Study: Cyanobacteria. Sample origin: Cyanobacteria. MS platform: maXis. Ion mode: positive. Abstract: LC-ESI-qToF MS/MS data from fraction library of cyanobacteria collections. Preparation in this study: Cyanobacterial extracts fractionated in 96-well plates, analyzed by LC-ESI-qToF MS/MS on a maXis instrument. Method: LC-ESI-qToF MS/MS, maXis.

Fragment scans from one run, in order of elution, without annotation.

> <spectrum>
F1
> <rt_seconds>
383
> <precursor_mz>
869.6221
ProductMz	Intensity
446.087	999
444.085	892
448.110	715
450.112	470
412.137	294
445.088	230
447.091	173
442.065	170
449.112	153
414.133	132
451.113	84
413.144	75
410.123	69
452.110	69
411.128	65
478.044	53
440.060	48

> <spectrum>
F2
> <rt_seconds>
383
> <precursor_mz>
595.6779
ProductMz	Intensity
257.107	999
353.201	806
395.169	772
245.147	646
335.158	613
329.100	537
229.077	478
211.145	445
239.127	428
271.143	428
338.189	411
169.080	395
337.176	395
538.264	395
369.230	386
174.989	378
191.102	378
505.048	378
239.102	369
273.126	369
359.100	369
576.420	369
317.203	361
107.081	352
215.085	352
430.168	352
143.027	344
200.095	344
273.231	344
280.162	344
381.100	344
381.174	344
439.316	344
189.050	336
320.084	336
410.124	336

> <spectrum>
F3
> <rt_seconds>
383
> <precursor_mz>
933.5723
ProductMz	Intensity
478.046	999
480.044	852
442.071	701
444.067	524
482.043	311
479.049	195
443.071	184
481.044	165
446.064	121
445.068	107
476.014	95
474.017	67
484.036	47
483.047	47

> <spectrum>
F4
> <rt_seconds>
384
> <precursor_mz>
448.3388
ProductMz	Intensity
446.091	999
412.139	819
414.138	522
410.124	272
413.142	152
445.086	109
411.129	82
415.137	69
245.146	60
420.009	45

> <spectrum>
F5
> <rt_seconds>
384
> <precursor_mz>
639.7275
ProductMz	Intensity
457.315	999
257.142	846
439.309	761
375.195	733
239.137	685
275.151	628
637.259	580
263.056	542
380.129	533
199.024	514
575.222	504
371.140	495
427.087	495
149.098	485
173.031	485
202.084	485
436.235	485
183.135	457
190.052	457
301.133	457
544.314	457
458.066	447
285.237	438
623.724	428
236.013	419
297.246	419
557.249	419
308.140	409
381.298	409
461.210	409
491.241	409
519.200	409
528.156	409
257.094	400
312.114	400
440.217	400

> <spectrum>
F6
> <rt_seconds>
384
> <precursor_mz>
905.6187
ProductMz	Intensity
480.043	999
448.113	863
450.113	661
478.045	569
444.069	538
442.070	476
482.041	402
446.083	391
412.139	369
481.050	284
414.137	218
451.115	217
449.116	210
452.111	196
445.073	175
447.100	155
479.047	137
443.070	121
476.027	107
410.124	104
484.067	103
483.042	93
413.143	86
453.114	79
477.016	62
416.133	59
415.136	56
454.112	43

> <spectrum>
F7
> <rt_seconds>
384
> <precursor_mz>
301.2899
ProductMz	Intensity
257.143	999
254.996	949
100.119	849
129.069	816
191.085	816
240.142	816
260.035	782
240.031	766
284.300	766
285.220	766
243.028	749
135.120	666
141.071	666
299.312	666
120.092	649
142.012	649
159.116	649
254.069	649
258.273	649
291.131	649
203.132	633
261.181	616
299.064	616
193.013	599
259.275	599
205.122	583

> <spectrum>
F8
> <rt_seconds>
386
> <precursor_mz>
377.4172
ProductMz	Intensity
340.101	999
339.101	413
289.140	344
338.099	306
301.139	280
342.095	247
290.143	230
375.248	213
375.084	202
306.132	188
235.131	162
273.179	154
189.086	135
249.141	129
341.106	124
198.102	122
235.106	122
358.116	122
346.194	120
209.117	118
302.141	118
98.053	116
305.158	114
278.252	110
289.003	110
375.202	107
232.174	105
317.164	105
261.219	103
309.144	103
325.112	103
274.173	101
293.206	101
313.124	101
185.131	99
319.180	99

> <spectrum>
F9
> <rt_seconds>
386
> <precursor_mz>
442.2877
ProductMz	Intensity
366.113	999
410.121	548
440.054	350
368.111	348
324.103	331
376.075	291
367.119	283
196.062	274
362.077	232
307.079	184
353.197	169
429.117	147
364.078	140
254.063	138
378.231	129
162.091	127
363.085	120
139.087	118
369.119	116
409.106	116
245.144	114
257.108	114
320.255	114
342.966	114
440.130	107
201.124	105
288.124	105
374.082	105
364.136	103
108.963	101
178.079	101
192.908	101
367.077	101
367.245	101
198.048	99
232.942	99

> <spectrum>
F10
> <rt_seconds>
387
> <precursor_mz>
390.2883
ProductMz	Intensity
352.118	999
354.116	930
388.094	889
353.121	391
355.118	169
388.057	136
356.112	97
357.118	53
350.068	43

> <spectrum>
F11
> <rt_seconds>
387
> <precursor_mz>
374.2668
ProductMz	Intensity
338.103	999
372.105	612
340.100	588
339.106	433
200.056	286
242.067	178
145.100	167
289.139	164
330.092	164
189.086	160
273.178	160
192.010	158
239.090	135
372.043	120
334.134	113
356.067	113
172.064	109
119.089	107
181.053	106
255.168	106
372.228	106
328.180	104
136.093	98
215.077	98
108.915	96
224.058	95
151.073	93
199.136	93
294.099	91
235.024	89
308.160	89
312.075	89
356.105	89
194.089	87
360.217	87
201.062	84

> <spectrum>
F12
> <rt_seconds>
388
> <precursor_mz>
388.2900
ProductMz	Intensity
386.062	999
352.119	959
354.115	448
353.120	204
355.122	82
360.086	74
115.029	71
267.064	69
231.084	65
331.109	62
369.375	62
139.057	59
367.088	59
131.087	58
191.154	58
353.223	57
209.082	56
160.996	55
176.138	54
195.122	54
154.835	53
273.929	52
122.868	51
226.067	49
107.078	48
128.144	48
240.093	47
327.369	47
123.080	46
127.009	46
227.016	46
146.093	45
162.994	45
251.150	45
324.079	45
350.083	45

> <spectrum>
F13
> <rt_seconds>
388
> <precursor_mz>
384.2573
ProductMz	Intensity
352.120	999
382.066	339
159.118	302
285.112	269
147.107	264
369.949	259
108.958	255
295.164	255
160.998	250
284.122	250
310.124	240
350.700	240
177.020	236
329.121	236
215.060	231
324.094	231
341.211	231
100.073	226
125.012	226
153.048	226
221.136	226
289.145	226
191.008	221
275.112	217
143.127	212
359.047	212
366.069	212
284.082	207
327.225	207
167.087	203
99.063	198
273.123	198
269.109	193
291.134	193
292.977	193
342.163	193

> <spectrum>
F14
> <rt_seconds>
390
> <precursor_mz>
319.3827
ProductMz	Intensity
317.207	999
149.098	161
121.071	146
225.024	134
260.115	131
263.234	124
291.895	124
180.985	121
137.091	111
180.095	111
163.009	106
234.829	104
280.115	104
116.062	101
160.111	99
223.144	96
242.284	96
165.068	91
255.206	91
161.089	89
175.149	87
191.107	87

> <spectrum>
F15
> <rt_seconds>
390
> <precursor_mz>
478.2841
ProductMz	Intensity
444.084	999
446.084	472
442.074	328
445.089	210
443.076	132
476.016	103
475.962	51
476.349	45
372.695	44
475.103	44
372.783	40

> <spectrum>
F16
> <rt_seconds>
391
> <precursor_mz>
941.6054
ProductMz	Intensity
482.061	999
480.062	624
484.059	533
446.084	331
444.086	300
483.064	212
481.067	166
485.062	117
448.081	112
486.054	111
445.088	105
486.089	105
447.086	75
450.116	49

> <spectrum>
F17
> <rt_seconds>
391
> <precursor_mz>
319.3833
ProductMz	Intensity
317.205	999
289.030	333
136.165	322
155.105	310
283.210	305
281.129	299
157.027	277
169.101	277
193.118	271
201.166	271
158.115	260
303.232	260
219.079	254
188.126	248
204.180	248
229.189	248
155.033	243
171.133	243
188.055	243
281.246	243
189.165	237
283.154	237
153.911	226
260.035	226
271.035	226
142.920	220
202.169	220
221.146	220
120.074	214
240.109	214
163.108	209
289.128	209
262.073	203
302.214	203

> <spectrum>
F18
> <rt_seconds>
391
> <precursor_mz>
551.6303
ProductMz	Intensity
484.054	999
482.060	629
485.051	408
481.072	384
476.006	370
480.064	351
470.124	331
483.054	317
192.016	293
449.141	269
293.172	245
335.189	245
461.664	245
199.083	240
355.861	240
171.062	226
226.947	226
370.708	226
447.036	221
541.348	221
283.110	216
205.051	211
207.136	211
216.135	211
442.111	211
500.248	211
244.930	207
245.083	207
277.080	207
422.130	207
426.241	207
474.024	207
186.123	202
239.142	202
387.337	197
466.052	197

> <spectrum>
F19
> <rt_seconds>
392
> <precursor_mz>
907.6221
ProductMz	Intensity
482.061	999
448.098	557
484.057	530
446.096	495
444.082	408
480.062	386
450.097	257
483.061	250
447.098	208
410.123	197
449.097	188
486.087	185
486.057	182
412.123	166
481.066	152
485.074	108
488.089	79
445.085	68
413.123	61
487.085	61
414.134	57
411.131	44
487.055	42

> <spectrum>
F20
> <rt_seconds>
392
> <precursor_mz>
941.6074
ProductMz	Intensity
482.060	999
480.062	537
484.058	401
446.083	311
444.085	261
486.090	194
483.063	183
481.064	130
485.060	77
448.080	70
445.089	61
447.085	61
450.112	57
448.113	54
488.088	54
485.092	42
487.094	41

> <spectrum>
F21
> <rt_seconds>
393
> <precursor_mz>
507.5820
ProductMz	Intensity
427.246	999
422.232	642
421.215	559
127.045	495
152.942	477
186.082	467
472.080	467
139.076	458
155.067	458
212.063	458
247.083	458
195.066	440
347.169	440
443.064	440
330.093	431
112.121	422
156.081	422
379.156	422
215.092	412
353.189	412
451.062	412
453.097	412
223.076	403
393.181	403
484.543	403
488.286	403
259.140	394
142.057	385
224.031	385
188.787	376
276.246	376
315.176	376
418.040	376
505.388	376
229.073	367
408.138	367

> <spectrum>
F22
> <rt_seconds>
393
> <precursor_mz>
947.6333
ProductMz	Intensity
486.091	999
482.061	687
484.060	592
488.088	550
484.090	481
446.083	316
487.094	278
448.115	243
450.113	235
480.061	225
483.061	202
485.093	180
490.085	180
485.060	178
448.080	147
412.140	144
414.137	120
489.090	115
452.110	107
444.084	98
447.086	89
451.118	85
481.064	74
449.115	49
376.163	46
445.087	45
415.141	44
453.114	41

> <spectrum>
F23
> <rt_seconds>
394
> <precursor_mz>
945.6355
ProductMz	Intensity
486.090	999
484.093	678
482.060	589
488.088	412
484.063	387
448.116	306
480.062	299
487.094	264
450.114	260
446.084	248
485.093	231
444.085	173
414.137	159
412.140	148
483.065	148
452.109	114
376.163	113
481.064	104
490.085	96
489.089	89
447.088	75
449.118	70
451.119	58
445.086	47

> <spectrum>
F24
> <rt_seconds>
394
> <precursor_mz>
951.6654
ProductMz	Intensity
486.091	999
488.088	767
484.095	421
450.114	363
487.092	319
484.059	308
489.090	268
448.117	247
485.093	188
490.087	188
414.136	154
482.057	129
452.114	126
412.139	113
376.161	104
483.061	103
448.084	86
446.083	83
444.082	78
378.161	77
454.112	68
491.086	63
449.091	60
451.118	58
416.134	54
498.058	50
453.114	50
449.120	49
498.027	49
413.147	48
462.115	46

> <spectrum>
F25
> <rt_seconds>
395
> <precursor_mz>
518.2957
ProductMz	Intensity
482.060	999
480.063	588
483.061	315
484.059	308
481.066	166
516.039	148
485.057	82
446.079	50

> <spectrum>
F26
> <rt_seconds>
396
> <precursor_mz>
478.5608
ProductMz	Intensity
476.029	999
444.082	611
434.258	363
446.081	343
477.030	343
450.280	169
442.073	160
435.263	138
449.282	110
329.200	101
445.078	77
400.063	75
221.999	74
437.100	66
202.070	63
320.070	63
398.055	63
319.967	62
441.063	62
443.069	61
287.092	59
326.089	59
425.083	59
113.010	58
285.143	58
475.812	58
183.076	57
460.459	57
131.081	56
237.937	56
440.059	56
242.086	55
398.149	55
404.999	55
440.410	55
459.064	55

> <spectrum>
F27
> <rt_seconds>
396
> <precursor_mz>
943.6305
ProductMz	Intensity
482.061	999
486.092	930
484.059	865
480.061	625
483.057	541
520.033	504
518.036	500
488.095	459
448.100	398
478.029	392
446.095	389
444.083	314
410.124	305
516.043	304
522.027	285
487.094	247
481.069	213
519.039	209
447.101	201
450.107	182
485.066	175
449.111	165
521.032	161
412.138	155
489.090	149
490.086	132
479.035	113
480.117	107
517.044	105
445.082	97
414.168	96
485.095	95
476.038	80
477.031	80
451.116	79
414.130	67

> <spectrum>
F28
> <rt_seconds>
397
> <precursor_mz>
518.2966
ProductMz	Intensity
482.061	999
480.063	706
484.058	454
516.038	210
481.065	185
483.063	169
485.061	81
486.056	46

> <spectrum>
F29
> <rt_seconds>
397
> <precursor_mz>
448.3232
ProductMz	Intensity
446.099	999
410.124	327
412.121	227
411.131	152
111.054	67
131.080	67
226.040	65
367.656	61
163.014	60
302.179	59
137.132	57
446.783	56
146.074	54
331.044	54
292.035	53
297.078	52
416.174	52
177.024	50
412.255	50
205.054	49
207.098	49
304.147	49
337.238	49
357.025	49
373.049	49
209.140	48
222.064	48
373.129	48
213.092	46
226.004	46
305.022	46
200.039	44
387.983	44
384.124	43
390.118	43
411.075	43

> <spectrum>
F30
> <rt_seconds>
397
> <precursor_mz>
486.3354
ProductMz	Intensity
484.063	999
448.112	633
448.080	505
449.118	369
452.112	340
450.117	325
447.087	269
483.053	266
412.138	245
139.085	239
450.074	230
407.035	216
143.062	213
452.007	198
446.080	195
390.188	189
198.068	177
379.169	168
413.152	168
360.217	163
244.037	154
288.043	154
451.155	151
369.027	148
447.168	148
52.021	145
428.157	145
449.088	145
286.926	142
376.171	142
270.030	139
195.028	136
453.033	136
167.035	133
181.097	133
395.144	133
